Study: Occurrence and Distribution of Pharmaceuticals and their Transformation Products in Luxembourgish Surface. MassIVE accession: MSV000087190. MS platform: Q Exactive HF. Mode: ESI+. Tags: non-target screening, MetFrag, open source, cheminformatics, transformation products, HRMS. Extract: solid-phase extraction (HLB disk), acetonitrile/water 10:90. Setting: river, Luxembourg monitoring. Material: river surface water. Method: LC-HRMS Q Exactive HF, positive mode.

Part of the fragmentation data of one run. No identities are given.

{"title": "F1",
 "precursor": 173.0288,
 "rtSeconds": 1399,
 "ms2": {"159.013": 1000, "173.029": 286, "144.998": 103, "130.982": 95, "156.998": 53, "116.966": 45, "155.071": 19, "141.003": 13, "111.044": 10}}

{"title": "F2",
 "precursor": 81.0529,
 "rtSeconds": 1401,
 "ms2": {"81.053": 1000, "65.994": 122, "63.007": 35, "79.054": 15, "54.042": 9, "64.015": 7, "64.986": 6, "53.039": 6}}

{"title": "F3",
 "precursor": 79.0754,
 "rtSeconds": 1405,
 "ms2": {"63.998": 1000, "61.011": 330, "62.019": 82, "62.990": 35}}

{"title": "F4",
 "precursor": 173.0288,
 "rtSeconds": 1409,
 "ms2": {"159.013": 1000, "173.029": 230, "144.998": 88, "130.982": 75, "156.998": 69, "116.966": 47, "111.044": 21, "155.071": 15, "141.003": 12, "154.983": 12, "101.060": 10, "126.987": 10}}

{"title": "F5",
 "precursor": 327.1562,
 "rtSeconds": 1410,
 "ms2": {"327.157": 1000, "109.102": 55, "67.054": 54, "89.060": 53, "233.037": 51, "57.070": 40, "62.982": 37, "203.200": 30, "127.112": 28, "153.071": 27, "299.180": 25, "118.896": 24, "66.009": 24, "106.045": 24}}

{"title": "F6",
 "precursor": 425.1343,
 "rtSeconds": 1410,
 "ms2": {"365.194": 1000, "357.147": 944, "281.136": 344, "309.131": 91, "207.063": 77, "369.153": 64, "327.142": 57, "322.311": 37, "383.204": 34, "157.013": 19, "109.101": 11, "128.010": 11, "235.988": 11}}

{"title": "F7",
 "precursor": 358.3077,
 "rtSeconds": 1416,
 "ms2": {"358.309": 1000, "172.146": 276, "288.903": 271, "114.996": 253}}

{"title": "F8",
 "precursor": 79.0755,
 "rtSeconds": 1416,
 "ms2": {"63.998": 1000, "61.011": 334, "62.019": 83, "62.990": 37}}

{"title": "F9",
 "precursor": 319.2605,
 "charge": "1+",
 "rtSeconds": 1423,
 "ms2": {"81.070": 1000, "95.085": 762, "109.101": 688, "123.117": 495, "211.823": 406, "63.996": 299}}

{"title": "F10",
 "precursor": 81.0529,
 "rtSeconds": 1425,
 "ms2": {"81.053": 1000, "65.994": 101, "63.007": 37, "79.054": 12, "64.014": 8, "54.042": 6}}

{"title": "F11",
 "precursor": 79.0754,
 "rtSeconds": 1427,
 "ms2": {"63.998": 1000, "61.011": 342, "62.019": 84, "62.990": 37}}

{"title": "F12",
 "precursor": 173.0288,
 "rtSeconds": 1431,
 "ms2": {"159.013": 1000, "173.029": 247, "144.998": 104, "130.982": 94, "156.998": 67, "116.966": 41, "155.071": 17, "111.044": 13}}

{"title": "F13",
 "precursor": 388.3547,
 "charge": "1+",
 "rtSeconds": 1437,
 "ms2": {"388.355": 1000, "208.990": 76, "209.000": 57, "89.060": 55, "133.086": 52, "58.080": 46}}

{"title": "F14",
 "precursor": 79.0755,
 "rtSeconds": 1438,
 "ms2": {"63.998": 1000, "61.011": 345, "62.019": 83, "62.990": 34}}

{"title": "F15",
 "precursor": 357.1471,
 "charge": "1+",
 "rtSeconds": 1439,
 "ms2": {"357.147": 1000, "98.048": 17, "293.175": 17, "134.094": 17, "109.057": 16, "132.858": 16, "152.100": 16, "174.879": 15, "62.968": 15, "301.890": 15, "67.920": 14, "130.999": 14, "121.018": 13}}

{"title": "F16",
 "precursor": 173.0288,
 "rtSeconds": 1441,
 "ms2": {"159.013": 1000, "173.029": 246, "144.998": 112, "130.982": 79, "156.998": 58, "116.966": 44, "155.070": 17, "154.982": 15, "141.003": 15, "111.044": 13}}

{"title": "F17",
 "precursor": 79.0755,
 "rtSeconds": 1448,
 "ms2": {"63.998": 1000, "61.011": 334, "62.019": 80, "62.990": 33}}

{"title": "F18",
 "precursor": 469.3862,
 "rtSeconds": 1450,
 "ms2": {"469.387": 1000, "329.173": 147, "171.005": 37, "189.016": 14}}

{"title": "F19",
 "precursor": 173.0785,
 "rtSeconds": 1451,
 "ms2": {"159.013": 1000, "173.079": 913, "130.982": 94, "144.998": 91, "156.998": 63, "116.966": 34, "154.982": 19, "141.003": 14, "80.945": 12, "111.044": 10, "131.086": 10}}

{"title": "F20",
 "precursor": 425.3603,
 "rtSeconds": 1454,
 "ms2": {"425.360": 1000, "365.194": 410, "357.147": 232, "281.136": 116, "309.131": 43, "322.311": 22, "369.152": 21, "327.142": 20, "207.063": 20, "71.086": 16, "81.070": 14, "383.204": 10, "85.101": 10, "57.070": 9}}

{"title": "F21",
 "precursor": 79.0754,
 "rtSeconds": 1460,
 "ms2": {"63.998": 1000, "61.011": 336, "62.019": 85, "62.990": 34}}

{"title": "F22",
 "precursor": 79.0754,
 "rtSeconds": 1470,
 "ms2": {"63.998": 1000, "61.011": 334, "62.019": 81, "62.990": 34}}

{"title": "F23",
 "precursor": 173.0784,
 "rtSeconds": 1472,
 "ms2": {"159.013": 1000, "173.079": 473, "144.998": 95, "130.982": 90, "156.998": 65, "116.966": 50, "154.982": 15, "111.044": 14, "127.035": 12, "155.071": 12, "141.003": 10}}

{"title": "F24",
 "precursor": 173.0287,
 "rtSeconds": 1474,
 "ms2": {"159.013": 1000, "173.029": 244, "144.998": 101, "130.982": 94, "156.998": 60, "116.966": 42, "141.003": 16, "111.045": 16, "155.071": 15, "127.035": 12, "171.014": 11, "154.982": 11}}

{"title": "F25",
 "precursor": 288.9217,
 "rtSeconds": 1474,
 "ms2": {"90.977": 1000, "220.935": 109, "207.858": 24}}

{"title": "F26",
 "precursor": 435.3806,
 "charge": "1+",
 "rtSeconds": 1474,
 "ms2": {"435.380": 1000, "299.196": 627, "201.116": 379, "223.061": 357, "78.922": 321}}

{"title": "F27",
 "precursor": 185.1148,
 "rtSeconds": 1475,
 "ms2": {"185.115": 1000, "88.953": 593, "138.989": 110, "106.963": 80, "157.101": 63, "159.918": 51, "120.979": 41, "118.022": 40, "180.199": 38}}

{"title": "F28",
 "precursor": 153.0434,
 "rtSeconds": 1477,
 "ms2": {"106.964": 1000, "104.948": 631, "120.980": 506, "118.964": 206, "88.953": 187, "122.959": 135, "134.959": 102, "116.948": 70, "136.974": 66, "125.039": 66, "124.974": 63, "56.965": 61, "70.981": 47, "138.990": 37}}

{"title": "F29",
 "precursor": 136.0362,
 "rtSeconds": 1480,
 "ms2": {"71.952": 1000, "109.011": 101}}

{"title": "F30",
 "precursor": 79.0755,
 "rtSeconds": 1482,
 "ms2": {"63.998": 1000, "61.011": 336, "62.019": 85, "62.990": 34}}
